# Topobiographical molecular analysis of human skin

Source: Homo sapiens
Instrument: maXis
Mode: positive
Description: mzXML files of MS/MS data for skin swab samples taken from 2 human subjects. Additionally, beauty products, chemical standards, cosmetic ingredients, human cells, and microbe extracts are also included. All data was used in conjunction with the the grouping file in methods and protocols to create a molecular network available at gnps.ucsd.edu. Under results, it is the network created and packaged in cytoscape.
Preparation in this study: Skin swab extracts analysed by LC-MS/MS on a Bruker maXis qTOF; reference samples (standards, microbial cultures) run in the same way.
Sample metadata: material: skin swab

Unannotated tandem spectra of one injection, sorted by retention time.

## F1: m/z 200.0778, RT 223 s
[
91.055,33
92.058,6
99.082,3
109.099,8
111.082,3
123.083,3
128.950,3
146.038,3
154.072,3
155.016,100
155.108,4
156.016,13
156.139,3
157.014,4
158.039,3
158.058,3
167.044,8
176.978,3
177.054,3
178.032,3
187.082,3
198.168,3
]

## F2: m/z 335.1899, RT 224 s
[
94.054,44
103.054,32
105.037,65
137.997,30
147.971,30
149.061,100
150.063,32
151.061,36
151.105,33
155.075,30
159.080,32
167.080,53
170.219,36
176.127,35
239.080,33
245.046,38
316.185,36
317.059,35
319.186,32
332.273,32
333.152,59
333.202,70
]

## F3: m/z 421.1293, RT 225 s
[
153.025,6
160.077,6
183.084,6
197.081,6
197.117,6
213.114,6
217.056,6
221.110,6
222.054,100
222.103,6
223.056,17
223.126,6
224.053,8
240.065,8
246.063,6
265.102,6
322.132,6
337.099,7
346.239,6
365.228,6
419.204,9
419.240,8
]

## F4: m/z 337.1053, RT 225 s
[
110.068,3
120.082,3
124.046,3
131.086,3
141.024,3
166.083,3
193.093,3
199.079,3
209.116,3
227.055,3
237.057,4
238.042,3
242.155,3
243.093,3
246.063,3
252.094,3
277.179,2
285.110,2
320.189,3
322.174,3
335.183,20
337.104,100
]

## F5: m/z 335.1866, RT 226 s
[
100.908,10
106.038,12
149.059,27
150.064,26
165.094,10
167.162,14
193.093,10
237.105,10
245.069,10
245.131,10
249.116,10
252.084,13
269.177,13
273.173,10
280.139,17
281.075,10
287.085,10
313.155,11
315.185,10
331.215,10
333.164,20
335.183,100
]

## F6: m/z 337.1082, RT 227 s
[
145.061,4
149.132,4
169.088,4
183.121,4
203.082,4
209.059,5
221.073,4
224.081,5
233.159,4
235.101,5
235.128,5
239.000,5
244.024,4
276.957,4
277.134,5
282.076,5
292.203,4
317.182,4
318.160,5
335.147,6
335.183,35
337.106,100
]

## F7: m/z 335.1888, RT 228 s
[
93.065,6
105.034,7
133.087,5
149.060,17
150.062,20
161.064,5
188.086,5
193.102,5
194.133,6
210.100,6
217.100,6
222.156,6
224.042,5
231.117,5
237.113,5
241.126,6
251.201,5
279.155,5
297.080,6
333.168,21
333.203,13
335.184,100
]

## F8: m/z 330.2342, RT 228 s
[
96.095,7
105.033,21
106.034,8
109.102,7
110.973,7
131.082,6
149.060,100
150.061,19
163.148,6
165.127,8
170.069,6
180.062,7
209.117,13
213.082,6
223.183,7
243.168,6
267.165,6
272.023,8
295.193,23
296.203,9
306.085,7
328.218,6
]

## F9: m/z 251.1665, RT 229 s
[
135.081,46
163.087,35
167.036,39
169.998,41
171.118,41
181.171,41
184.102,46
190.134,37
200.053,54
210.118,43
211.984,43
229.997,59
232.119,37
233.150,74
235.131,39
238.094,37
241.087,43
242.118,43
244.102,39
249.114,37
249.144,100
249.201,43
]

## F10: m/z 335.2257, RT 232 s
[
96.056,20
105.033,30
115.057,26
133.099,24
145.097,21
149.061,100
150.062,47
153.094,24
166.081,25
197.015,24
219.094,21
233.029,19
243.134,21
249.119,26
277.192,21
295.048,21
297.063,23
315.146,21
317.045,20
318.214,25
333.203,57
335.222,55
]

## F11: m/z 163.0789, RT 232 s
[
91.053,4
101.941,4
105.034,100
105.082,4
106.037,16
106.922,3
107.040,4
115.057,3
118.962,3
119.086,3
127.099,4
137.055,7
139.979,3
142.976,3
145.023,4
149.059,3
161.087,3
163.076,53
]

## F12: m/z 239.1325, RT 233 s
[
105.033,58
105.072,3
106.036,6
109.101,3
137.101,2
163.075,100
164.078,20
165.078,3
168.019,2
178.117,3
179.100,2
196.133,2
203.144,3
207.122,2
221.162,3
225.073,2
]

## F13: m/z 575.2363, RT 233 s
[
199.028,5
201.126,5
211.130,6
212.036,5
227.166,5
261.108,36
263.134,5
284.093,5
303.177,5
337.105,100
338.107,22
339.106,7
365.139,9
366.134,6
387.218,5
405.164,5
429.285,5
434.239,6
445.241,8
470.178,6
499.031,6
528.492,6
]

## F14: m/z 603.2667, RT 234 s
[
143.083,7
159.115,6
160.989,6
183.121,6
208.056,6
213.137,6
221.073,7
240.136,7
259.010,6
261.107,8
274.106,6
276.160,6
289.156,6
365.134,100
365.195,11
366.142,25
367.142,12
367.211,8
379.177,6
387.127,6
394.194,6
495.272,6
]

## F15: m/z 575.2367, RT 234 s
[
147.075,7
151.037,8
165.124,7
219.132,9
248.796,7
252.138,7
261.111,42
265.115,7
318.845,7
337.106,100
338.111,38
365.135,19
386.077,7
401.045,8
439.250,7
446.110,8
477.271,7
538.356,7
562.150,7
573.287,10
573.323,8
575.236,8
]

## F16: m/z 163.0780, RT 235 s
[
91.053,5
100.063,6
105.033,100
106.038,5
116.031,6
119.079,6
132.964,6
137.057,6
145.066,6
155.973,5
163.075,66
]

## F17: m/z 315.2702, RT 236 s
[
105.034,5
149.059,15
150.063,2
212.201,100
213.203,12
315.267,5
]

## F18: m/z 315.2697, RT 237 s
[
105.035,6
149.060,26
150.062,5
212.201,100
213.203,13
277.188,2
315.266,3
]

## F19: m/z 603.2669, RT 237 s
[
103.058,5
168.101,4
179.000,4
186.004,4
255.073,5
261.111,20
262.109,6
291.195,5
307.119,4
307.213,4
315.182,4
365.137,100
366.139,20
367.104,6
368.144,5
497.594,4
503.528,5
520.638,4
559.297,4
567.314,4
585.736,5
601.404,5
]

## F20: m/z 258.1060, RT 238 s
[
105.034,58
106.036,7
117.089,3
160.991,4
163.076,100
164.079,9
179.001,6
197.013,4
215.023,3
239.128,41
240.132,9
241.130,3
]

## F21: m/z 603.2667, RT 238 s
[
113.097,4
119.051,4
143.100,3
151.066,3
261.111,35
262.116,9
337.055,4
337.866,4
363.208,4
365.137,100
365.192,4
365.231,4
366.140,30
367.068,4
367.106,4
367.138,6
419.248,4
422.727,4
481.109,4
551.318,6
600.046,4
601.396,4
]

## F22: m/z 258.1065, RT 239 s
[
105.034,43
106.037,4
117.093,2
160.992,5
163.075,100
164.077,13
179.002,5
197.012,5
215.023,4
239.127,31
240.130,13
]

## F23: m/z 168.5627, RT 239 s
[
92.065,18
93.075,18
99.007,18
99.044,58
101.025,47
105.033,100
107.086,49
111.045,31
112.989,19
115.004,31
123.081,21
125.096,78
126.989,30
129.061,19
131.001,19
134.975,26
135.081,46
145.066,18
153.002,19
153.092,33
157.050,19
166.058,34
]

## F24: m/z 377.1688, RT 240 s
[
105.032,9
109.067,9
123.122,8
139.054,9
152.045,8
161.987,8
171.100,14
197.010,12
206.076,8
215.023,8
258.102,100
259.103,10
263.079,9
272.078,11
273.142,9
313.102,13
334.214,8
352.064,8
354.231,10
359.255,14
375.180,12
375.210,16
]

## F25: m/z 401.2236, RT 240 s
[
100.991,26
117.094,28
121.064,33
127.081,34
139.015,28
157.089,45
171.103,100
175.097,38
189.110,27
203.105,31
213.116,26
215.127,31
227.131,45
231.091,26
238.097,60
241.157,28
250.842,30
303.080,27
347.220,30
367.215,29
397.150,27
399.319,43
]

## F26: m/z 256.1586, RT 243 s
[
105.034,26
117.001,2
117.092,9
123.044,4
163.075,100
164.078,13
178.999,2
197.084,3
206.089,4
239.127,6
]

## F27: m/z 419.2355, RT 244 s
[
157.086,12
171.098,8
173.121,6
213.113,38
215.120,7
217.144,13
221.097,6
227.127,49
228.130,13
231.122,21
245.137,38
258.098,8
259.154,7
280.156,6
298.679,7
383.206,24
384.212,6
387.233,14
401.215,100
402.223,10
402.691,6
419.241,26
]

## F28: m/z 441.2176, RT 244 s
[
147.082,60
189.017,44
205.056,50
209.044,52
211.139,44
215.016,44
231.114,44
239.126,48
244.086,46
249.141,44
257.090,46
282.126,46
287.053,50
324.143,48
324.179,48
331.190,44
333.074,46
385.211,46
404.256,46
409.212,44
421.259,46
439.220,100
]

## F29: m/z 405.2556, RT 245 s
[
97.104,6
125.095,21
143.107,11
171.100,31
189.112,19
190.121,10
199.133,9
213.108,9
217.144,67
227.129,24
228.128,10
241.157,9
245.139,73
246.141,15
258.105,8
289.156,7
369.229,30
371.209,7
387.238,100
388.240,36
389.242,8
403.232,6
]

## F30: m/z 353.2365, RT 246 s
[
91.057,35
121.097,32
123.043,37
125.096,44
127.076,39
168.140,37
169.077,31
181.085,32
183.148,31
191.112,34
199.031,31
217.100,39
231.151,34
264.080,35
295.062,39
311.058,39
311.121,34
332.062,32
332.889,32
333.190,37
341.689,37
351.212,100
]

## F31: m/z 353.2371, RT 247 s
[
105.001,47
105.071,45
133.092,35
135.081,60
155.110,38
179.060,38
187.112,38
204.095,36
208.088,36
231.096,49
242.056,36
264.038,40
275.167,35
279.169,35
279.993,35
293.173,33
295.127,44
301.183,35
312.066,38
321.172,38
335.215,36
351.212,100
]

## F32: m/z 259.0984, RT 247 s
[
103.078,10
106.038,9
106.088,10
111.114,8
117.094,9
125.096,7
145.119,9
151.073,10
152.050,8
157.010,8
163.071,7
164.082,8
165.081,14
173.051,7
188.073,10
190.019,8
199.170,36
200.175,15
223.133,8
223.173,9
257.245,15
259.095,100
]

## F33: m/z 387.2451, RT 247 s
[
125.090,75
131.047,52
137.055,46
141.019,46
153.017,48
158.922,54
171.103,100
189.078,48
189.115,98
199.136,48
212.126,50
217.106,87
221.100,56
227.130,71
228.135,48
235.076,56
295.233,54
313.190,52
344.170,48
351.147,52
369.228,85
381.935,58
]

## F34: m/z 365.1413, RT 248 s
[
95.055,50
119.086,58
141.021,53
151.039,53
173.134,68
189.080,53
191.106,50
210.037,50
211.029,63
225.124,61
235.143,71
243.093,50
247.209,58
284.197,61
285.281,61
309.238,50
328.244,53
349.235,58
351.177,53
362.217,55
363.180,100
363.213,53
]

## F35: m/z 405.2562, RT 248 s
[
125.096,7
143.112,9
146.069,5
153.089,5
171.101,24
189.116,11
194.125,6
217.143,25
227.128,27
228.130,6
229.142,9
245.138,36
246.143,12
275.197,9
293.210,6
327.092,5
350.198,7
369.227,29
370.232,9
371.236,5
387.237,100
388.241,29
]

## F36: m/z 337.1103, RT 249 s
[
106.065,4
132.971,4
137.097,4
150.097,4
150.985,5
151.144,5
155.083,4
163.115,7
165.094,4
174.067,4
177.126,4
193.065,5
223.103,4
227.127,5
245.078,4
249.154,5
282.163,5
289.214,4
290.890,4
298.013,4
311.061,4
337.105,100
]

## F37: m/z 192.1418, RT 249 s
[
86.039,6
91.057,10
92.055,5
100.088,6
118.999,6
119.050,42
133.065,6
134.945,7
135.117,4
161.057,6
167.978,5
174.130,7
186.093,6
192.138,100
]

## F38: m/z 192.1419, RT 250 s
[
91.058,8
100.077,7
105.035,7
109.101,5
116.963,6
119.050,40
119.157,6
120.053,7
123.965,6
133.058,7
143.052,7
147.051,6
150.029,9
161.059,6
163.006,7
167.978,12
172.024,6
192.138,100
]

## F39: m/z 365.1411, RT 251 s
[
117.003,3
121.106,3
123.083,3
135.044,3
143.157,4
155.061,3
197.008,4
209.079,3
215.025,3
223.097,3
223.133,3
245.193,3
248.110,3
267.169,3
269.047,3
285.174,3
305.167,3
313.113,3
324.086,3
350.265,3
363.179,3
365.136,100
]

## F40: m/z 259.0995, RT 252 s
[
101.059,21
105.034,42
109.104,25
117.072,22
121.103,38
139.071,26
143.104,21
145.023,36
157.127,21
163.079,24
164.078,25
167.077,23
167.141,25
193.159,20
205.036,20
225.156,33
240.114,31
241.082,22
247.087,21
257.246,100
]

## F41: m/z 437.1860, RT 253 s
[
115.057,23
117.064,24
133.071,22
135.083,23
147.118,22
172.113,19
187.057,20
203.020,23
205.156,19
235.133,88
266.178,23
317.132,50
335.145,23
354.658,23
357.209,21
377.157,100
378.214,25
387.163,28
434.271,23
435.151,22
435.232,40
435.268,75
]

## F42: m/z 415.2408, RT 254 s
[
125.095,28
126.095,8
135.076,7
143.109,7
171.101,38
175.112,12
176.114,11
189.111,70
227.127,100
228.134,10
247.133,7
261.105,27
262.110,9
265.109,8
291.117,8
296.258,10
338.136,8
338.689,8
397.223,37
398.229,22
399.229,8
413.269,15
]

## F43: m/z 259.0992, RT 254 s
[
97.971,74
103.072,55
105.037,92
117.085,55
121.099,58
123.041,58
125.094,100
135.116,61
138.092,55
143.102,53
151.993,53
153.027,55
163.076,58
171.032,53
178.064,66
193.032,61
199.064,53
216.076,61
236.125,58
240.145,74
245.072,61
257.248,68
]

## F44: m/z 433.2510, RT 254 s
[
125.094,5
171.101,12
189.113,7
213.126,2
227.129,47
228.131,10
229.134,2
235.132,3
245.138,100
246.142,7
247.145,4
317.119,2
397.222,20
398.220,4
415.233,56
416.235,13
417.238,3
431.281,3
433.255,5
]

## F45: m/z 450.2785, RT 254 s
[
125.097,6
126.094,5
147.034,5
163.079,4
185.142,5
189.111,19
210.115,4
225.136,5
227.126,52
233.156,5
245.139,100
246.139,23
269.135,5
291.150,5
323.180,5
381.212,5
397.220,20
398.223,13
415.233,70
416.236,11
431.198,7
433.243,6
]

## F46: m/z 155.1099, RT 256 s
[
91.056,4
95.051,5
95.088,4
97.064,8
97.991,5
105.109,4
107.090,6
109.101,100
110.105,11
114.067,5
119.090,4
137.096,29
138.130,5
139.052,4
142.043,5
142.074,4
153.089,5
155.109,4
]

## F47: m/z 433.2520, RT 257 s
[
97.101,5
107.086,3
111.083,2
125.096,5
171.101,8
189.113,7
227.128,86
228.131,17
245.138,49
246.142,7
397.223,43
398.224,6
415.233,100
415.292,2
416.237,25
417.240,5
433.248,4
]

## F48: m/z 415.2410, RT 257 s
[
102.097,11
105.070,13
117.074,12
122.101,12
125.096,43
135.083,16
153.086,12
171.100,28
172.107,21
184.105,12
189.111,43
214.119,14
217.091,14
227.128,100
228.130,12
261.106,14
262.110,12
371.148,12
381.229,15
397.215,51
398.223,12
399.228,13
]

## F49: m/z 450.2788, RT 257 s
[
124.080,3
125.095,11
137.094,3
139.115,3
169.098,3
171.101,3
187.104,3
189.111,7
209.043,3
227.127,66
228.130,16
233.086,4
245.138,44
246.142,7
397.223,25
398.225,6
399.236,4
415.232,100
416.234,23
417.238,10
429.153,3
433.230,4
]

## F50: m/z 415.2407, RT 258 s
[
101.061,12
107.085,13
125.096,67
153.089,27
155.109,15
171.101,69
189.112,50
199.130,21
201.081,12
227.129,100
235.137,15
256.087,14
261.111,19
266.113,14
269.180,14
271.213,13
283.092,12
295.156,12
361.241,16
381.228,15
388.181,12
397.219,49
]

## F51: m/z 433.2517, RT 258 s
[
102.065,4
107.085,6
117.068,6
125.093,5
135.081,5
143.112,5
171.102,7
172.104,5
189.112,7
227.129,90
228.130,12
229.138,7
241.141,9
245.140,72
246.145,12
397.221,33
398.224,9
415.234,100
416.234,30
417.240,5
431.192,5
431.240,5
]

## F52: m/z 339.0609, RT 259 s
[
105.035,5
107.050,3
107.085,4
109.071,4
110.070,3
143.102,4
151.073,4
177.123,3
190.088,3
192.099,3
197.078,3
201.163,4
211.095,13
279.139,4
282.213,4
306.179,4
314.067,4
323.181,4
337.104,100
337.172,3
337.207,4
339.057,12
]

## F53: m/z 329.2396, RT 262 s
[
105.033,21
109.098,8
123.116,8
125.134,8
133.103,9
139.111,17
149.059,100
153.091,10
157.121,18
173.114,9
177.089,7
179.105,12
195.139,18
211.132,8
242.099,8
253.111,8
259.208,14
278.186,8
291.206,8
293.213,25
295.227,8
311.220,12
]

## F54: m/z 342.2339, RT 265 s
[
105.033,31
125.096,11
153.092,8
163.076,100
164.077,22
171.101,27
175.118,7
175.149,9
182.119,17
189.115,12
193.155,20
194.164,11
200.132,11
228.121,14
243.180,8
249.182,16
250.180,9
267.192,15
268.192,17
309.205,13
324.214,21
342.231,9
]

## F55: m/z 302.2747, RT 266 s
[
95.086,7
96.079,7
106.065,7
109.102,12
125.132,10
129.074,12
133.106,8
135.081,8
163.130,7
166.168,7
180.011,7
183.174,8
198.089,7
200.205,7
201.041,7
236.233,20
248.235,9
249.215,12
266.246,100
281.969,7
284.255,10
300.224,7
]

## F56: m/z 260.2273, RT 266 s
[
88.076,30
106.086,100
107.087,15
113.965,15
125.094,15
139.069,16
149.132,15
156.975,15
161.092,19
199.062,17
199.171,61
200.168,49
207.134,15
224.975,17
226.148,15
235.091,15
242.121,20
242.215,15
245.084,15
252.125,17
258.143,17
258.255,15
]

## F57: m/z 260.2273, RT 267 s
[
91.011,27
91.055,30
106.086,65
107.093,23
149.139,23
155.046,21
159.140,24
167.113,25
174.048,21
192.036,25
195.107,22
199.169,100
203.051,21
213.111,23
237.104,23
243.096,22
245.178,24
245.227,22
249.060,24
]

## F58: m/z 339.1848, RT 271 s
[
107.093,4
125.096,6
137.050,6
141.076,4
163.074,4
163.148,5
173.095,5
193.120,4
201.089,5
209.156,5
213.053,4
219.170,5
245.147,4
247.084,5
262.091,6
279.175,5
296.046,5
303.195,4
305.164,4
337.105,100
337.167,4
337.193,4
]

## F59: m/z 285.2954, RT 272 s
[
116.108,2
121.065,2
121.097,2
123.119,2
134.105,2
162.040,2
183.175,2
189.105,2
238.754,2
240.231,100
241.234,12
245.069,2
247.079,3
247.209,2
277.156,2
]

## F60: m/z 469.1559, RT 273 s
[
105.037,47
111.079,37
122.031,42
123.078,44
133.110,40
163.106,39
185.096,40
217.039,37
229.121,40
233.076,74
251.125,42
261.108,72
277.129,37
283.106,39
350.667,40
403.194,37
416.236,37
438.260,40
442.104,42
451.282,37
466.252,47
467.266,100
]

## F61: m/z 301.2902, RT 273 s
[
102.089,3
105.034,3
113.061,4
141.956,3
147.123,3
179.007,3
190.077,3
195.073,3
195.118,3
202.103,3
202.123,3
225.237,3
227.115,3
240.231,100
241.236,12
258.248,3
261.123,4
263.144,4
272.160,3
299.054,6
299.078,3
299.188,4
]

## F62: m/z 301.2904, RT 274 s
[
113.078,8
125.094,6
139.108,7
191.183,8
209.107,7
229.166,7
233.074,6
240.233,100
240.290,6
241.236,33
242.090,6
247.118,8
249.194,5
254.210,7
265.177,10
285.272,6
299.188,14
]

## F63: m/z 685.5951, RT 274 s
[
124.989,8
129.065,8
133.016,8
142.048,9
194.116,9
200.059,9
227.097,9
240.232,100
241.234,28
274.168,15
300.193,10
316.857,9
343.295,67
344.297,33
365.276,14
366.273,15
574.192,8
615.359,16
629.023,9
642.778,9
683.311,9
685.587,25
]
